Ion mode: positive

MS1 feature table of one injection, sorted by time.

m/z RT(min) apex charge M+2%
1565.370 4.87 3.4e1 - -
809.136 4.87 1.8e1 - -
398.559 4.87 1.0e1 - -
648.087 4.88 4.3e1 - -
770.205 4.88 4.2e1 - -
826.136 4.88 3.6e1 - -
1594.325 4.88 3.1e1 1 -
413.068 4.88 2.4e1 - -
143.963 4.88 9.6e0 - -
797.675 4.89 2.6e1 - -
870.111 4.89 1.6e1 - -
182.997 4.89 1.2e1 - -
169.985 4.90 1.1e1 - -
509.133 4.91 3.2e1 - -
115.963 4.93 1.3e1 - -
114.973 4.94 1.1e1 - -
138.982 4.94 5.1e0 - -
142.963 4.95 1.0e1 - -
102.093 4.96 2.5e1 - -
100.508 4.96 1.3e1 - -
159.966 4.96 9.1e0 - -
355.120 4.97 2.4e1 - -
111.979 4.98 1.0e1 - -
976.310 4.98 6.1e0 - -
155.001 4.99 3.0e1 - -
139.962 4.99 1.1e1 - -
700.191 5.00 2.1e1 - -
201.010 5.01 2.4e1 - -
594.281 5.02 2.5e1 - -
642.199 5.03 2.1e1 - -
570.325 5.03 1.8e1 - -
169.979 5.03 1.1e1 - -
128.954 5.04 4.6e1 - -
143.969 5.06 8.1e0 - -
182.188 5.07 1.0e1 - -
100.512 5.07 9.1e0 - -
159.967 5.08 1.4e1 - -
111.020 5.09 4.2e1 - -
158.003 5.09 1.5e1 - -
186.958 5.10 2.3e1 - -
